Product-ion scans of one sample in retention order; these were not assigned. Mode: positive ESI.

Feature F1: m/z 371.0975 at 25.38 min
106.0851/3.6|116.9667/46.0|118.9824/2.8|134.9771/2.4|159.0132/2.3|184.8535/2.4|195.0337/100.0|266.9956/4.5|268.9466/7.9|285.0064/23.5|309.2749/3.0|310.9937/2.9|355.0651/3.3

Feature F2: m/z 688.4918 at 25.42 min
184.0078/3.0|397.1871/25.6|415.3034/19.3|431.1010/3.3|433.2409/3.1|483.4120/21.6|503.5418/5.6|614.5231/2.6|652.2014/3.1|653.4588/58.5|670.3064/10.4|671.4597/100.0|679.7225/5.5|688.5005/6.0

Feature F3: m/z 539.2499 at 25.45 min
131.0554/4.0|159.0177/38.1|174.9793/10.8|184.0094/15.1|231.0474/30.4|253.0836/14.9|287.1452/2.9|483.2168/100.0|503.3618/3.5|521.3335/7.2|522.2980/6.3

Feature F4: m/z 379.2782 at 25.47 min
135.1359/6.1|151.1555/7.7|156.0659/9.1|170.0898/8.4|185.1076/5.5|239.1208/5.5|282.0787/7.5|295.2943/5.8|319.2793/33.6|321.1341/12.0|337.3547/7.8|351.1714/8.8|361.2713/100.0|362.2334/16.0

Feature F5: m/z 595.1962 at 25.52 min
401.1499/13.7|453.5399/14.5|510.2711/19.3|519.3668/18.6|535.3781/22.1|536.6309/23.5|537.5270/22.8|551.0781/16.9|551.9333/14.5|559.5407/21.0|576.6010/44.8|577.5373/100.0|578.3548/38.2|587.0040/15.4

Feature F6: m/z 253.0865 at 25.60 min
135.0855/3.9|141.0502/3.8|149.0341/5.9|169.1056/10.2|174.9748/9.5|177.0071/5.2|193.0969/34.6|195.0334/89.0|197.1624/12.7|207.2656/9.2|211.0099/100.0|211.9603/5.0|217.2077/22.2|235.1582/98.1

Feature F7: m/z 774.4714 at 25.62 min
184.0257/100.0|390.2009/8.5|542.0142/9.1|589.5177/10.7|646.1827/8.3|676.5853/8.0|689.2172/17.0|711.3429/7.3|729.9957/7.9|731.4596/11.0|746.6577/18.9|747.5139/7.5|756.2793/42.1|757.5406/17.5

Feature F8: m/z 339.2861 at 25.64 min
93.0689/16.3|95.0845/67.6|97.1002/57.2|107.0843/23.6|109.0999/48.1|111.1157/21.4|121.0998/50.5|123.1156/19.2|135.1152/46.0|149.1306/25.9|163.1460/12.5|247.2390/17.5|265.2494/23.7|339.2877/100.0

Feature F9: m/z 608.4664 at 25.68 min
309.2719/25.9|498.1384/4.6|590.4020/10.2|591.4378/100.0

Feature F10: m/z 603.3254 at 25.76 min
384.2293/3.3|435.1722/88.2|469.3047/2.2|518.1180/5.1|532.1403/2.1|542.5862/2.1|543.6324/2.2|544.7665/13.1|545.4009/100.0|575.4252/2.9|585.5106/11.5|586.3375/2.5

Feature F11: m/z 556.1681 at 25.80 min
311.2763/18.6|371.1386/12.0|373.1063/5.6|381.3031/9.1|469.3200/7.0|470.9662/5.0|498.3170/4.1|513.3856/19.8|521.2817/5.4|537.7877/3.7|538.4792/100.0|539.4005/65.0|547.7748/25.1|548.4568/4.4

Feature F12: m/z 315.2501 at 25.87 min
99.1359/22.2|101.1144/34.7|117.0905/19.2|187.1915/23.5|195.1133/5.0|199.0782/100.0|199.9273/4.0|213.1598/7.3|217.1568/32.7|241.2976/5.2|259.2094/5.4|269.2537/17.3|297.2522/40.6|298.3222/24.6

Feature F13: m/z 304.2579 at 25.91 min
107.0690/24.1|175.0352/14.8|185.0532/21.0|191.9802/14.9|219.1421/34.1|241.0596/12.5|244.0153/38.1|258.1370/13.2|262.1034/21.9|268.2280/40.1|276.9148/29.2|279.1693/12.2|286.1665/40.2|287.1119/100.0

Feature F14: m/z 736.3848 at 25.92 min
184.0710/12.4|191.1406/3.1|213.1221/8.9|356.1176/16.9|546.2501/100.0|547.2526/16.4|736.3839/26.1

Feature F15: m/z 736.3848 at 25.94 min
184.0679/5.6|546.2619/100.0|547.2767/23.0|637.4713/7.3|651.2428/4.3|658.4989/2.8|675.4768/3.6|676.3066/2.0|678.6978/2.2|692.4188/3.5|693.3668/4.0|694.0889/2.2|718.4545/16.4|719.4912/9.2

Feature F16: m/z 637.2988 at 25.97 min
184.0713/9.8|337.0199/7.3|353.1837/9.1|393.0824/16.7|469.1125/5.3|525.1728/43.1|581.2346/100.0

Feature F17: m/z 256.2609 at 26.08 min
169.1578/3.2|171.0827/6.2|176.9199/3.5|195.2049/7.1|196.1277/12.7|197.0438/6.3|198.2141/4.6|212.1707/3.3|214.0880/10.2|220.2478/12.0|221.2180/6.4|224.1495/7.7|238.1678/100.0|239.2061/45.4

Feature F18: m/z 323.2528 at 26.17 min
137.1395/14.1|209.1084/14.4|210.9617/49.6|213.0464/10.5|225.2871/9.8|237.1202/10.4|259.2542/14.3|263.2034/16.8|265.1285/21.9|267.3316/11.0|277.1414/19.2|287.3383/28.8|305.2388/100.0|306.2219/16.8

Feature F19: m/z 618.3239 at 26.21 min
390.3545/27.5|400.1389/53.4|528.2457/30.2|533.3506/23.8|536.5954/36.3|558.4036/100.0|562.3975/42.6|573.3558/48.6|574.1393/46.4|586.5578/24.6|588.5098/43.5|599.5734/23.7|600.4861/80.6|601.2773/52.1

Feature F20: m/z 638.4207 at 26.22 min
105.0681/4.2|170.9600/4.6|354.1877/8.4|355.1785/4.8|394.0856/8.3|395.0861/6.0|405.0706/4.3|433.9283/4.0|526.1779/10.7|527.1769/36.5|572.9808/4.4|582.2372/21.8|583.2386/100.0|620.7836/4.1

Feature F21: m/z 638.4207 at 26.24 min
380.3363/5.9|439.4063/2.3|581.5920/6.4|582.2640/19.6|583.2664/100.0|584.1722/2.6|621.3937/8.2|622.5820/2.1

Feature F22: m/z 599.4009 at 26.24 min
163.1094/2.5|219.1716/88.2|220.1750/100.0|221.1782/35.9

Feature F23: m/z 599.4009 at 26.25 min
219.1436/81.1|220.1369/100.0|221.1156/38.6|326.1434/2.5|425.3905/2.3|452.3114/3.6|514.0252/3.5|525.3365/2.3|526.4202/9.2|539.3266/4.0|543.3643/4.1|581.5056/12.5|582.4191/33.1|590.9299/3.3

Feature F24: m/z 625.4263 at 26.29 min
219.1784/19.7|295.0700/17.0|406.2178/27.9|407.1984/63.9|477.3962/18.2|488.8757/25.3|520.4847/24.4|538.3317/14.9|540.3333/18.8|565.2805/54.2|593.2785/16.5|602.9012/17.2|607.3284/100.0|608.2488/24.6

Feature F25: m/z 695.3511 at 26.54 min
184.0121/25.8|383.3982/23.0|506.5477/20.7|507.4386/30.5|533.5137/39.8|597.6100/21.2|610.2012/30.9|635.4414/34.7|636.3552/30.3|651.4166/27.3|676.6760/45.6|677.4519/100.0|678.2568/25.4|686.4418/55.0

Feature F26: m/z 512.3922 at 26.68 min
104.1060/100.0|105.1092/35.8|106.1095/4.5|124.9984/4.0|184.0711/17.2|185.0746/7.3|186.0754/4.7|512.3911/62.7

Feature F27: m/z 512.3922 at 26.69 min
104.1228/14.1|106.0847/16.9|327.3427/16.1|407.3503/14.3|425.3603/10.9|427.3380/15.1|434.3204/10.3|435.2640/15.1|452.2684/19.6|468.7316/9.1|481.4315/9.1|494.2972/100.0|495.4557/87.9|503.2734/18.3

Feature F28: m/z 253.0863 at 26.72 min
59.0768/23.2|121.1315/4.4|151.1602/7.3|153.0970/4.4|169.0519/11.2|175.1421/5.8|177.1271/10.1|193.0602/27.7|194.9667/94.1|207.1696/13.4|210.9856/100.0|217.2191/20.0|225.2184/6.1|235.1612/93.2

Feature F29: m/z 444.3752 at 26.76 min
188.1443/13.0|204.9390/13.4|230.9849/18.3|300.2334/11.8|311.2810/15.6|358.3673/11.3|385.1881/20.6|386.2631/19.6|399.9026/20.2|402.3379/15.6|409.3725/11.5|426.3957/100.0|427.3510/40.6|435.8189/42.7

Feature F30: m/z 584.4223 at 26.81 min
219.1175/25.9|220.1926/19.1|311.3564/32.7|371.1842/47.8|524.1623/21.2|525.2613/41.8|526.2494/17.7|529.2535/13.2|541.2839/64.0|542.3828/26.3|549.4844/14.7|566.4508/50.0|567.4810/100.0|575.7869/27.8

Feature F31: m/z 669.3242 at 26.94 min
165.0293/5.8|195.0393/100.0|307.1060/3.4|363.1678/11.7|419.2301/2.1|501.1376/3.3|557.1992/38.9|613.2612/32.7|669.3222/7.4

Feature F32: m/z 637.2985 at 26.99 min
147.1151/2.2|184.0712/3.1|337.0197/8.8|393.0821/21.3|469.1122/5.9|525.1735/45.8|581.2358/100.0|637.2968/9.8

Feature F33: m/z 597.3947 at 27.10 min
115.0864/2.3|167.9776/2.8|184.0717/3.4|219.1715/100.0|298.2812/2.1|299.0129/6.7|451.2448/2.9|512.2946/10.1|523.2609/4.6

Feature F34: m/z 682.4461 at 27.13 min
102.0661/4.3|117.0892/4.0|133.0845/23.4|177.1100/10.0|184.0705/3.8|353.1833/25.3|512.2955/3.4|525.1632/8.3|525.2285/4.5|567.5989/2.7|581.2145/32.7|581.2880/40.3|637.3378/100.0|644.7278/2.5

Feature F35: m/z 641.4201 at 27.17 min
203.1108/3.2|219.1006/100.0|401.2687/3.0|521.4146/4.4|530.4030/2.4|556.1906/8.4|559.3102/2.4|579.9297/2.8|581.2322/8.2|583.4051/5.5|585.2605/7.4|586.1977/3.1|623.4090/14.0|624.5171/8.5

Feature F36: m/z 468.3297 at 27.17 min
294.3121/49.0|295.3155/34.0|296.3189/100.0|312.3222/18.6|313.3258/14.9|314.3290/40.4|392.2880/2.4|393.2924/3.3|394.2938/14.4|450.3194/28.3|468.3300/24.5

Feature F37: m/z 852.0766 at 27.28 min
509.4027/5.3|606.4691/4.2|644.4696/5.1|680.4094/10.0|684.4417/5.9|764.4292/6.0|767.3396/7.0|791.4821/8.3|792.5857/14.7|793.6045/8.9|808.6415/5.5|833.5792/10.6|835.0468/100.0|835.9764/5.7

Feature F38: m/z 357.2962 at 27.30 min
115.0221/32.8|133.0757/18.7|227.1307/15.7|245.1314/100.0|247.1305/8.0|265.2427/8.3|267.1089/4.1|269.0449/5.6|283.2885/7.2|297.1116/4.5|298.3191/4.3|315.3036/4.9|339.3256/38.4|340.2177/13.6

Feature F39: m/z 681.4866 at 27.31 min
265.1302/6.2|341.3894/6.8|356.0820/7.1|377.8248/14.7|385.4156/9.7|546.8506/22.7|596.3676/13.1|620.0820/7.5|629.0369/9.0|651.0603/10.0|663.5435/8.9|664.4598/12.2|672.9860/100.0|673.5992/14.2

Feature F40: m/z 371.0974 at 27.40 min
111.0432/2.6|116.9669/13.3|129.0534/3.6|159.0134/2.8|192.8955/2.5|195.0339/100.0|266.9964/5.1|268.9471/6.5|285.0067/25.7|310.3071/8.4|310.9932/8.3|329.0036/10.6|353.0407/4.2|355.0663/34.2

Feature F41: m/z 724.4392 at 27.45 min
115.9274/7.1|133.0847/9.2|146.9794/7.5|152.1035/11.5|184.0708/69.7|185.0752/9.3|203.1768/6.9|204.0032/15.4|353.1825/28.9|361.2683/9.6|581.2712/51.5|587.3271/7.0|637.3329/100.0|640.0092/7.5

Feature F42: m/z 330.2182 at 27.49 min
95.0846/3.5|97.0997/2.4|98.9830/5.8|109.1004/4.1|130.0850/3.8|148.0949/2.2|195.1577/2.0|268.2951/2.2|270.2392/11.6|282.3105/3.4|294.3118/12.8|312.3224/100.0|320.8473/2.2

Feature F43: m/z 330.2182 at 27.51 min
130.0181/2.5|232.0195/2.4|244.9666/2.6|253.9732/2.5|268.2959/2.4|270.2524/27.6|302.8608/2.4|312.2548/100.0|313.1732/11.5

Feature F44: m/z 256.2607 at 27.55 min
102.0853/5.9|143.8793/6.0|152.9973/8.2|159.0877/5.3|175.1472/7.3|181.1461/7.4|197.0378/21.7|211.1760/4.8|214.1254/20.0|220.2072/10.6|228.7773/7.5|238.1734/100.0|239.1863/63.0|239.7944/4.1

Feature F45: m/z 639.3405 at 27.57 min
165.0292/77.4|166.0325/24.9|241.0597/14.6|242.0630/14.8|297.1218/19.3|298.1248/22.2|299.1272/16.0|353.1836/56.3|354.1870/100.0|355.1897/79.7|526.2227/15.3|527.2250/27.5|583.2846/64.0|639.3488/21.7

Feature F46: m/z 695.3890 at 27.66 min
123.9064/4.1|184.0712/100.0|185.0742/10.2|231.8479/4.7|353.1848/18.1|372.7012/4.9|391.1835/4.3|491.3113/5.0|555.1720/3.9|569.0884/4.8|578.2474/4.8|581.2728/37.4|637.3342/95.7|666.4020/5.3

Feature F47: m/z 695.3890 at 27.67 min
184.0961/6.4|484.3252/2.2|506.5897/3.1|577.2321/2.2|597.6154/2.4|609.9725/3.2|635.3560/2.5|636.3757/3.5|637.3351/100.0|638.2472/2.3|660.0717/2.0|665.1320/2.1|676.8589/4.3|677.6752/8.2

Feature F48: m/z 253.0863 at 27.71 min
123.0016/5.4|137.0190/8.0|147.1326/4.5|151.0722/6.6|165.1204/9.4|169.0224/6.8|175.0267/7.3|193.0566/31.3|195.0919/100.0|207.2082/8.6|211.0368/67.7|217.1822/15.3|225.2323/8.7|235.1407/95.5

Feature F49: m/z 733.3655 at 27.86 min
184.0502/100.0|185.0135/18.3|547.4235/9.6|576.3559/80.1|635.5923/18.2|643.4225/9.9|648.3883/14.6|672.9637/14.0|675.1285/21.6|677.5299/14.2|698.5648/10.1|714.7053/16.7|715.5485/39.2|716.4802/41.7

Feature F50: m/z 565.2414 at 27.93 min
215.0931/5.0|241.1844/5.1|271.1293/11.9|279.0133/7.4|335.1099/29.2|371.0281/7.8|453.1660/10.6|501.3752/2.9|505.2812/2.6|507.1840/3.4|509.1585/100.0|546.4418/3.1|547.3867/8.2|548.2316/5.5

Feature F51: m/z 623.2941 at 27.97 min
267.1757/38.3|411.2212/40.9|431.3430/31.8|476.0232/41.2|477.4225/39.2|488.3068/42.2|538.4041/73.1|548.5177/36.3|563.1831/38.5|578.1626/32.3|587.2126/48.6|597.1395/36.8|605.3718/100.0|606.3142/52.0

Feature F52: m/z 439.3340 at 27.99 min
299.2292/12.0|325.0670/18.7|327.1388/62.9|350.1565/11.0|352.9772/7.3|357.2793/7.7|359.2935/12.7|379.1871/16.8|381.2478/13.2|383.1729/28.2|394.4073/6.6|397.1849/7.0|421.2251/100.0|422.2875/43.7

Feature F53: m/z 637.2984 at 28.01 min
337.0414/9.8|353.1902/4.8|363.2274/2.5|393.0941/32.0|413.0457/3.9|449.2112/3.3|469.1561/8.8|525.2853/13.8|581.2919/100.0|629.0020/5.5

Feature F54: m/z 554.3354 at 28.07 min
117.0303/5.9|184.0277/50.1|185.0218/22.7|186.1089/9.4|199.1601/11.9|207.0592/100.0|221.0707/23.4|233.1744/4.4|311.3294/49.0|325.2664/11.9|441.2606/9.8|519.2081/48.7|536.3818/20.8|537.3925/22.7

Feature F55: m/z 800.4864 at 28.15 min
183.9784/82.0|593.7158/21.8|635.0941/22.4|659.6265/40.6|663.6619/21.0|668.4293/25.5|702.6010/22.0|713.3760/27.3|715.3888/58.7|741.6155/65.5|744.6163/27.1|762.4871/24.9|782.4219/100.0|783.2954/20.2

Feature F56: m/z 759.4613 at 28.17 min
184.0458/16.4|217.1603/9.2|219.0786/20.0|280.9895/6.5|282.0094/4.0|468.2144/36.7|504.1296/3.7|524.2685/100.0|605.6509/4.6|630.2465/76.5|686.4434/14.7|699.3622/3.7|741.4930/6.7|742.4280/14.6

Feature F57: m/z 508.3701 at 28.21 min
104.1067/11.8|181.0982/26.5|184.1395/9.7|240.0603/31.8|367.4221/12.9|421.1693/24.9|445.4154/26.1|450.0718/31.7|450.9348/14.1|453.0122/21.0|463.5221/11.7|477.3285/10.4|490.4914/100.0|491.3888/47.5

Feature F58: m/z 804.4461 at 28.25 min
184.0499/69.5|368.4233/18.7|415.3234/23.0|520.1718/18.2|586.3655/22.6|591.4431/20.0|684.2122/34.1|719.3547/27.9|745.4985/99.4|760.7150/46.1|768.7568/18.0|786.4896/100.0|787.8499/35.4|789.6027/17.9

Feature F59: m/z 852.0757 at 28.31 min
634.2504/5.7|667.7432/3.8|669.8752/4.0|764.4857/10.1|767.0103/9.7|767.7174/3.8|775.5044/3.7|792.9974/10.8|793.7297/23.0|809.4828/6.5|833.5551/8.0|834.3445/12.3|835.1251/100.0|836.4286/4.1

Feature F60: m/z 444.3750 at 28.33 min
243.2980/2.2|269.2236/2.1|310.2679/2.6|311.2756/100.0|325.3427/5.0|381.2454/2.6|384.2191/4.1|385.2898/8.5|398.4839/2.2|400.1456/5.9|426.2184/7.1|427.3738/15.2|436.0117/3.0

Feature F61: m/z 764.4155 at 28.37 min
285.0789/5.4|327.1537/2.1|328.0446/13.7|546.2382/100.0|547.2162/17.7|579.5838/3.5|708.4713/4.0|736.4314/28.1|737.5195/8.7

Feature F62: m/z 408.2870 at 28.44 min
109.0324/13.6|135.1484/11.6|136.0030/100.0|149.0879/22.8|163.1656/23.4|177.2209/15.6|191.2173/18.6|203.1116/16.0|217.1664/26.6|221.1522/11.1|273.2193/83.8|305.2087/33.9|390.2099/11.1|391.2547/39.0

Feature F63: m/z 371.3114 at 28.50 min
128.9833/13.7|147.0961/15.7|195.0439/6.2|241.0804/21.6|259.1349/70.3|265.2141/3.5|268.2953/4.3|283.1494/5.3|295.0705/3.4|309.2587/7.5|311.2376/3.1|329.0227/32.8|353.2621/81.6|355.0187/100.0

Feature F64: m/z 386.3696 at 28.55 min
297.2579/5.3|325.3303/100.0|326.0832/10.1|327.2646/3.2|344.0720/2.3|354.3714/27.8|358.3155/2.9|368.3418/36.6|369.2670/8.0

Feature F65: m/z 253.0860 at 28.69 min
59.0633/28.1|176.9218/8.7|179.0312/4.7|181.1895/5.9|192.9639/38.1|194.9622/100.0|196.0940/10.1|197.0553/5.9|207.1288/6.8|210.9673/77.9|217.0753/34.3|234.2705/6.4|235.2068/89.1|236.0861/7.1

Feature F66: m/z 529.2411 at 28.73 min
113.1083/72.0|335.1222/27.3|341.2042/27.2|408.3594/33.5|417.1801/89.3|441.2667/27.9|443.7989/32.0|451.2937/27.7|455.2445/58.0|469.0006/77.1|471.2783/42.7|485.1534/34.2|493.4472/31.8|511.3987/100.0

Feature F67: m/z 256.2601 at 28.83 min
129.8539/4.7|185.1870/4.7|196.1497/25.7|197.1789/9.3|198.0852/8.9|210.1828/18.1|214.0013/14.0|220.1775/30.7|221.1677/11.7|224.0841/5.3|225.0285/5.8|238.0659/100.0|239.0681/29.5|239.8476/6.9

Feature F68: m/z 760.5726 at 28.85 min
183.9796/100.0|185.0553/13.6|219.2369/6.7|497.4514/4.9|525.2463/6.9|526.3582/7.8|576.3936/8.4|632.4092/8.8|677.2960/5.2|688.3115/8.5|698.6245/4.4|730.9240/7.4|743.4752/10.6|744.4282/16.9

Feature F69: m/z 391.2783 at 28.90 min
113.0997/25.9|148.9311/83.4|166.9406/17.8|251.0360/4.5|261.0459/25.4|279.0728/100.0|373.2763/3.3

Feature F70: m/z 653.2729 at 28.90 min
329.0931/9.4|369.1786/6.9|385.1552/3.8|409.0587/7.2|447.1646/2.1|541.1506/37.5|597.2126/100.0|653.2745/68.8

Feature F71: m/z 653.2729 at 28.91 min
329.0612/2.6|369.1659/12.5|385.1318/2.3|447.1502/3.2|541.1790/10.8|597.2151/100.0

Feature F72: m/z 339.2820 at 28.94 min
111.1398/6.8|121.0847/6.0|123.0981/4.7|151.1368/10.5|247.1064/7.3|255.1996/4.6|265.2901/6.4|279.0839/11.1|282.8081/7.5|296.1119/5.3|303.2943/19.4|309.3246/6.1|321.2311/100.0|322.3497/8.1

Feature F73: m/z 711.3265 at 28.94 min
181.0236/23.0|184.0705/13.4|219.1719/13.1|234.1666/6.7|271.0035/6.5|289.9935/6.4|292.8080/6.5|324.3897/6.4|369.1785/100.0|447.1619/34.5|458.6747/5.6|561.0929/5.9|682.2457/5.5|695.7699/7.5

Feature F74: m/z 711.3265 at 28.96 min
369.2376/15.7|447.1783/5.3|591.2230/3.0|612.4733/3.3|648.1780/2.8|651.5321/10.6|652.6584/11.7|653.3516/100.0|674.4596/2.8|680.5076/3.1|692.5422/3.3|693.5612/12.4|694.4838/4.6|701.9384/2.8

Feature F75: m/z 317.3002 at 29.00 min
75.0335/27.4|93.0791/100.0|107.0533/10.8|141.1196/5.3|155.1761/6.2|189.1102/3.8|225.2739/4.9|243.2088/6.6|255.2380/3.4|259.3189/6.1|261.0761/5.9|271.3246/16.2|299.1393/99.7|299.8313/5.1

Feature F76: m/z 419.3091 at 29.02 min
117.0686/10.6|121.9579/5.9|138.8538/7.3|149.0216/100.0|195.1286/6.0|223.2134/7.3|290.3232/7.2|357.6549/6.6|359.2472/9.7|361.2639/63.7

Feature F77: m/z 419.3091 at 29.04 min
127.0960/57.2|148.9892/13.3|167.0762/3.4|265.2798/11.1|275.0658/100.0|285.3409/3.8|293.1511/33.5|334.8356/6.6|359.1590/6.7|361.3790/18.5|373.3156/3.5|383.3370/3.9|401.3093/33.3|402.3115/10.4

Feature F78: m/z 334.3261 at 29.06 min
163.1111/7.8|169.0626/7.5|207.1205/4.5|212.1123/7.1|238.1215/5.9|250.0772/12.3|274.2690/8.2|278.3170/9.2|289.0455/4.6|292.2177/9.9|298.1434/6.0|299.2683/15.1|316.2624/21.2|317.2181/100.0

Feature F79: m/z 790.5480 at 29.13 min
184.0428/7.5|451.1078/2.9|591.3551/7.6|605.6443/100.0|703.5239/2.8|705.1019/7.6|731.5613/22.4|732.7733/4.5|744.3260/3.6|745.5416/2.9|747.7166/6.3|760.5303/3.8|772.5542/19.7|773.5721/6.6

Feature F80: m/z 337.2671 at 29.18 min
109.0777/6.8|137.1740/6.8|235.1964/9.7|252.9803/7.5|263.2045/20.8|277.2971/9.5|279.1882/30.9|291.2375/11.4|292.2006/9.9|295.1661/10.2|301.1627/11.7|309.3809/7.1|319.2619/100.0|320.0562/9.8

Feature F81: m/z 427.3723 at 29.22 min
111.0604/4.5|128.9705/14.2|141.1622/3.1|269.1451/100.0|287.1597/22.7|409.3112/6.7|410.2471/4.1

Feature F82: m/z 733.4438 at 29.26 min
183.9875/23.1|548.4067/4.6|604.2596/4.5|660.3301/3.6|671.6021/2.1|673.4006/2.7|697.2498/2.2|698.3842/33.7|715.5184/12.3|716.4617/100.0

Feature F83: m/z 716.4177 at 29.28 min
184.0349/12.0|191.1550/8.7|207.0428/52.3|285.1667/7.3|410.1645/100.0|508.3899/8.1|548.1369/54.7|604.2534/14.5|631.2933/7.1|656.3939/7.2|657.4064/4.5|660.3580/48.4|698.5830/12.0|699.4342/22.0

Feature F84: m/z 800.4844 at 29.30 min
184.0943/73.1|483.2958/19.9|522.4387/12.9|593.4301/19.1|613.8458/27.8|680.3162/16.0|715.4045/21.7|727.5154/15.6|737.4701/17.6|741.4713/21.9|742.3763/15.6|756.3645/18.9|757.5653/12.8|782.4429/100.0

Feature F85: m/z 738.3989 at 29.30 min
135.0790/0.6|184.0709/1.6|191.1407/3.3|213.1223/18.1|530.2556/1.5|532.2759/0.8|548.2661/29.3|738.4009/100.0

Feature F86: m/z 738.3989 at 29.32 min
213.2101/2.6|530.3557/3.5|532.3999/3.7|548.2765/100.0|549.3261/12.9|680.6132/3.4|720.3600/6.4|721.3945/2.2

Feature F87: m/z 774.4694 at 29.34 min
184.0387/100.0|343.3286/5.2|458.4743/5.6|510.6135/6.6|644.3626/5.2|689.4381/14.0|714.5510/8.8|731.5167/12.4|746.6002/7.1|747.5842/5.2|750.8838/7.6|756.5068/18.8|757.4229/15.5|765.4154/8.5

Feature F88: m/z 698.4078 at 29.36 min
191.1463/2.6|311.3348/2.2|325.2232/2.4|369.1290/2.3|452.1875/19.9|508.2455/29.0|586.3231/10.9|600.5594/6.5|613.0895/3.4|638.4250/2.9|640.8630/2.4|642.3502/100.0|680.3275/2.8|681.4766/7.9

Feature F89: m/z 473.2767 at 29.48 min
263.0422/2.5|305.0900/15.4|307.1040/2.3|319.1057/4.5|361.1518/76.1|363.1675/5.3|375.1674/3.7|417.2141/100.0|455.3671/2.2|473.2773/5.5

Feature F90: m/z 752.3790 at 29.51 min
102.1267/8.3|184.0709/8.9|191.1403/4.0|213.1221/11.5|506.1830/3.9|532.1987/5.9|562.2449/33.7|563.2484/4.4|696.3173/4.1|720.3901/8.4|722.3322/100.0|724.3839/3.3|752.3779/65.7

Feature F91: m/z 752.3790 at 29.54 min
392.3241/5.5|562.2763/34.2|563.3203/7.2|667.1556/4.5|693.3907/6.2|694.4650/5.8|696.2588/15.7|720.4460/21.6|722.3280/100.0|724.3632/6.2|733.7460/5.5|734.6655/11.8|735.6562/5.0|737.4059/36.9

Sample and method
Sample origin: Homo sapiens
Acquired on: LTQ Orbitrap Velos
Treatment: pandemic H1N1 influenza virus (Cal04)
Extract: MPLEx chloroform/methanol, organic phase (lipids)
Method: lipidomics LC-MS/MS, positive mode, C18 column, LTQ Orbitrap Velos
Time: 24 h
Strain: Calu-3
Material: cultured lung cells, lipid extract
Title: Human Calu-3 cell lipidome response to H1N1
